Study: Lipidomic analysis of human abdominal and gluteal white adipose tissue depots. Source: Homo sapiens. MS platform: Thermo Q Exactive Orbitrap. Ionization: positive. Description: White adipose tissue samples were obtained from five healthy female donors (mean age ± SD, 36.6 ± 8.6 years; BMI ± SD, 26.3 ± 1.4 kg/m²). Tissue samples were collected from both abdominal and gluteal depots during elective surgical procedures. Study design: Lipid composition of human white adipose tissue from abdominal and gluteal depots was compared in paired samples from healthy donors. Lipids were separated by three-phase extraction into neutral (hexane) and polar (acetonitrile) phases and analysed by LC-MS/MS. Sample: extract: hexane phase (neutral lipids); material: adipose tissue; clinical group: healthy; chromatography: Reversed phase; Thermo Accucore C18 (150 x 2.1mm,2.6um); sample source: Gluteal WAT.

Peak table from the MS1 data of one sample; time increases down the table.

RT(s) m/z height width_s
156 336.129 3.6e4 24
158 552.412 1.4e6 561
158 596.438 1.3e6 564
158 640.464 1.2e6 561
158 331.225 1.6e5 16
158 326.269 1.1e5 16
158 285.243 7.8e4 176
158 466.364 5.3e4 93
158 646.956 4.0e4 24
158 776.641 3.9e4 53
158 490.375 3.7e4 24
158 372.066 3.7e4 16
161 772.543 4.4e5 564
161 729.520 2.8e5 551
161 311.295 2.7e5 11
161 417.302 2.5e5 556
161 299.222 1.1e5 13
161 356.353 1.1e5 21
161 333.276 7.8e4 11
161 427.246 6.3e4 70
161 548.347 5.6e4 139
161 447.845 4.4e4 107
161 392.288 4.0e4 35
161 373.275 4.0e4 56
161 305.247 3.5e4 37
164 472.364 1.0e5 27
164 448.416 9.9e4 11
164 706.453 8.8e4 11
164 368.883 4.0e4 32
164 362.254 3.8e4 19
164 780.635 3.6e4 11
169 251.047 5.6e5 16
169 408.230 2.9e5 19
169 816.569 2.5e5 607
169 363.172 1.1e5 13
169 428.338 8.8e4 19
169 580.415 8.6e4 107
169 385.154 6.9e4 29
172 492.364 1.1e5 120
172 598.445 9.6e4 441
172 514.879 6.5e4 101
172 509.875 3.9e4 21
174 728.517 6.6e5 564
174 690.458 1.3e5 11
174 384.311 5.9e4 40
174 508.190 5.2e4 19
174 668.468 4.7e4 48
174 479.262 4.0e4 19
177 358.368 5.0e5 61
177 570.458 4.4e5 222
177 463.131 1.3e5 27
177 536.892 7.0e4 117
177 602.930 5.6e4 83
177 440.318 4.9e4 24
177 727.628 4.4e4 158
177 552.394 4.0e4 24
177 460.365 3.8e4 24
177 258.207 3.4e4 16
180 604.443 2.8e5 13
180 323.222 1.7e5 13
180 402.285 1.2e5 11
180 544.386 9.6e4 27
180 356.389 6.7e4 125
180 834.615 6.4e4 144
180 646.455 5.7e4 72
180 422.385 3.8e4 16
180 336.129 3.7e4 24
180 333.335 3.3e4 27
182 530.349 9.6e4 11
182 502.318 8.4e4 11
182 450.322 6.0e4 112
182 422.291 4.7e4 35
185 526.432 5.2e5 222
185 500.359 1.1e5 13
185 703.540 6.3e4 160
185 360.363 5.9e4 16
185 331.340 5.5e4 72
185 328.082 3.6e4 24
188 560.416 4.7e5 11
188 333.300 1.8e5 128
188 363.311 1.8e5 16
188 289.274 1.3e5 134
188 411.172 1.1e5 51
188 456.230 7.1e4 37
188 306.300 6.9e4 72
188 470.853 6.5e4 152
188 398.174 4.4e4 19
188 400.255 4.1e4 51
188 287.149 3.4e4 16
190 464.359 1.1e6 663
190 380.337 4.4e5 19
190 426.325 5.8e4 107
193 341.269 7.8e4 171
196 516.390 6.5e5 11
196 482.406 5.9e5 244
196 336.311 5.0e5 16
196 319.284 4.6e5 16
196 702.537 1.6e5 224
196 456.332 1.5e5 11
196 580.917 7.0e4 104
196 369.384 5.8e4 35
198 330.337 2.1e5 185
198 352.321 1.4e5 13
198 374.303 5.5e4 11
198 396.368 4.2e4 51
201 284.331 9.0e5 217
201 275.258 3.2e5 16
201 658.511 2.3e5 209
201 615.487 9.9e4 141
201 790.589 9.1e4 257
201 448.339 8.1e4 149
201 292.285 8.0e4 13
201 558.904 7.0e4 99
201 320.316 6.8e4 21
201 408.286 5.2e4 91
201 338.342 4.8e4 21
201 793.675 4.8e4 136
201 508.369 3.8e4 128
204 702.494 1.1e6 11
204 420.333 7.4e5 551
204 472.364 7.0e5 13
204 399.178 5.6e5 508
204 721.389 2.3e5 11
204 700.459 2.3e5 11
204 267.123 1.9e5 11
204 412.306 1.8e5 11
204 571.461 1.2e5 163
204 311.256 1.2e5 96
204 323.185 9.5e4 11
204 505.855 7.7e4 163
204 500.395 7.4e4 72
204 747.566 5.4e4 99
204 298.246 5.3e4 184
204 314.342 5.1e4 40
204 668.547 4.9e4 158
204 528.424 4.9e4 22
204 306.243 4.9e4 134
204 624.942 4.5e4 24
204 576.378 4.3e4 51
206 438.379 7.3e5 174
206 315.232 5.1e5 11
206 328.358 1.1e5 123
206 672.447 5.2e4 11
206 490.375 3.7e4 30
209 377.310 6.0e4 166
209 286.949 5.1e4 24
212 360.311 9.9e5 11
212 332.280 5.0e5 11
212 491.112 8.1e4 200
212 385.379 5.7e4 62
212 368.823 4.4e4 14
217 428.338 5.6e5 11
217 427.390 5.5e4 38
220 394.353 5.7e5 109
220 430.390 2.1e5 22
220 377.327 1.3e5 195
220 737.613 5.9e4 168
220 797.742 5.3e4 179
220 836.089 5.3e4 13
220 524.375 4.7e4 22
220 336.129 4.6e4 19
220 618.349 4.4e4 54
223 637.306 1.9e5 139
223 656.339 6.5e4 72
223 291.195 4.7e4 24
223 269.175 4.6e4 30
223 325.272 4.1e4 19
225 659.514 8.2e4 155
231 425.230 1.4e6 8
231 476.359 5.7e4 27
231 755.532 4.4e4 32
233 654.333 6.9e5 155
233 350.327 3.0e5 153
233 384.311 3.0e5 13
233 353.342 2.3e5 13
233 398.400 1.1e5 11
233 446.348 9.1e4 16
233 370.368 8.0e4 11
233 510.391 7.8e4 214
233 672.526 6.8e4 80
233 486.379 6.4e4 88
233 624.459 5.4e4 16
233 836.769 5.1e4 192
233 585.477 5.1e4 30
236 682.364 2.9e5 182
236 453.343 7.7e4 238
236 431.859 5.6e4 184
239 256.264 2.4e5 19
239 628.500 8.8e4 171
239 376.326 7.6e4 83
239 825.773 5.0e4 187
241 545.461 5.3e4 45
244 358.368 5.6e5 88
244 300.290 4.7e5 519
244 392.265 2.2e5 209
244 298.347 1.8e5 185
244 371.102 1.4e5 24
244 429.261 8.5e4 91
244 408.286 7.8e4 96
244 253.180 6.8e4 32
244 510.437 5.7e4 21
244 363.172 5.7e4 27
244 399.358 4.7e4 32
247 601.942 2.4e5 107
247 540.448 2.1e5 206
247 518.370 1.9e5 13
247 523.325 1.6e5 11
247 558.419 5.6e4 24
249 369.384 6.2e4 40
252 384.208 8.3e5 516
252 430.390 2.0e5 32
252 733.519 9.3e4 37
252 497.425 8.2e4 120
252 298.246 5.0e4 16
255 554.177 4.4e5 21
255 711.505 1.2e5 129
255 452.338 7.2e4 61
255 482.856 6.5e4 75
255 388.394 6.0e4 13
255 536.407 5.8e4 21
257 667.479 2.2e5 104
257 689.493 1.6e5 112
257 646.472 6.4e4 48
257 514.392 6.2e4 21
257 314.342 5.7e4 24
257 453.220 5.5e4 21
257 509.875 4.4e4 13
260 452.395 3.8e5 134
260 862.785 6.1e4 214
260 513.095 5.7e4 152
263 645.466 2.6e5 113
263 858.102 5.0e4 16
265 408.369 4.0e5 53
265 491.876 1.6e5 72
265 393.290 1.5e5 19
265 563.070 1.3e5 96
265 391.342 9.9e4 56
265 602.445 6.9e4 64
265 385.379 6.2e4 27
268 459.266 5.2e5 11
268 504.324 3.4e5 11
268 663.454 6.4e4 171
268 711.597 5.8e4 208
268 866.778 4.9e4 37
271 288.922 5.3e5 818
271 579.427 4.5e5 83
271 623.453 3.2e5 102
271 668.483 8.9e4 61
271 563.739 7.3e4 19
271 385.275 6.1e4 48
273 557.414 4.1e5 118
273 601.440 4.1e5 102
273 364.342 4.0e5 16
273 347.316 2.6e5 13
273 548.729 1.6e5 75
273 385.210 1.4e5 503
273 282.279 9.2e4 207
273 578.080 8.0e4 53
273 341.269 7.0e4 19
276 535.401 4.1e5 88
276 400.182 1.1e5 279
276 536.389 6.0e4 21
279 431.384 1.1e5 67
279 431.859 6.5e4 46
281 513.388 3.5e5 96
281 303.290 3.0e5 13
281 363.293 2.7e5 121
281 548.394 1.7e5 78
281 325.272 1.7e5 13
281 408.309 1.5e5 86
281 788.610 1.5e5 102
281 270.279 1.3e5 102
281 420.296 5.9e4 19
284 491.375 3.1e5 105
284 792.062 1.8e5 72
284 414.183 1.0e5 518
284 385.235 1.0e5 75
284 668.547 5.6e4 14
287 340.394 5.0e5 118
287 726.524 3.2e5 64
287 533.719 2.7e5 32
287 519.043 2.5e5 72
287 748.538 2.1e5 70
287 744.584 1.4e5 104
287 920.689 1.2e5 64
287 749.039 7.6e4 54
287 500.395 6.0e4 38
287 862.785 5.6e4 22
287 473.325 5.5e4 24
287 509.875 5.2e4 16
289 368.220 1.1e5 257
289 519.712 9.9e4 80
292 363.252 1.8e5 19
292 504.368 1.8e5 54
292 577.745 1.1e5 67
292 876.663 9.5e4 107
292 378.358 7.9e4 123
292 964.714 6.9e4 83
292 592.755 6.8e4 59
292 391.830 6.7e4 158
295 725.521 7.7e5 78
295 519.374 3.7e5 16
295 362.298 3.6e5 16
295 469.362 2.1e5 102
295 563.404 1.3e5 67
295 466.411 8.3e4 80
297 703.508 1.0e6 83
297 723.589 2.2e5 16
297 656.531 1.1e5 86
297 414.868 9.4e4 545
297 836.089 7.2e4 56
297 603.535 6.6e4 182
297 311.929 5.6e4 43
300 681.495 1.3e6 72
300 534.053 1.9e5 54
300 340.285 1.6e5 14
300 832.636 1.5e5 75
300 813.573 1.5e5 64
300 447.348 1.4e5 123
300 730.523 7.7e4 22
300 499.080 6.4e4 214
300 564.359 5.8e4 21
303 616.459 5.7e5 75
303 769.547 3.4e5 78
303 791.561 2.6e5 64
303 458.421 1.7e5 16
303 616.961 1.7e5 67
303 612.504 1.2e5 91
303 1169.855 7.5e4 30
303 789.613 6.3e4 59
303 363.871 5.9e4 238
306 747.535 5.2e5 80
306 395.389 1.4e5 16
306 422.385 7.9e4 91
306 342.373 7.6e4 192
308 638.974 1.9e5 62
308 711.597 6.9e4 32
308 337.216 6.5e4 24
311 726.023 6.6e5 70
311 594.948 1.7e5 65
311 317.305 1.6e5 43
311 700.558 1.3e5 97
311 705.013 1.2e5 59
311 414.321 8.3e4 35
311 285.206 7.1e4 262
314 681.997 1.1e6 70
314 628.195 7.2e5 16
314 682.498 4.3e5 80
314 444.441 2.4e5 24
314 550.921 1.4e5 62
314 378.358 1.1e5 11
316 558.401 1.0e5 48
316 274.274 7.9e4 16
319 659.984 1.2e6 72
319 759.570 1.1e5 11
322 310.311 3.6e5 24
322 966.630 3.1e5 11
322 572.934 1.8e5 65
322 288.254 6.8e4 24
324 483.377 9.1e5 62
324 463.319 4.8e5 11
324 423.329 3.3e5 24
324 1036.773 2.9e5 57
324 949.723 2.0e5 62
324 568.479 1.1e5 94
324 518.406 1.1e5 113
324 640.586 9.2e4 233
324 504.390 8.4e4 86
324 603.535 7.9e4 48
324 371.327 7.5e4 216
327 505.892 8.3e5 64
327 992.746 3.3e5 54
327 905.697 2.3e5 62
327 328.321 1.6e5 172
327 524.453 1.3e5 91
327 1168.851 9.8e4 62
327 507.367 8.8e4 68
327 259.133 8.8e4 110
327 836.771 7.1e4 19
330 352.246 2.1e5 273
330 391.264 1.7e5 16
330 391.311 1.5e5 30
330 1124.826 1.4e5 78
330 798.592 1.4e5 11
330 480.369 1.3e5 75
330 304.896 8.0e4 249
330 602.428 7.1e4 27
330 429.122 6.3e4 40
332 279.159 1.2e6 70
332 422.327 7.4e5 51
332 803.544 6.5e5 14
332 572.433 5.9e5 65
332 454.293 5.9e5 46
332 483.879 5.6e5 59
332 948.720 3.6e5 62
332 540.427 2.9e5 11
332 450.358 2.8e5 92
332 261.149 1.8e5 24
332 480.427 1.7e5 65
332 840.656 1.4e5 21
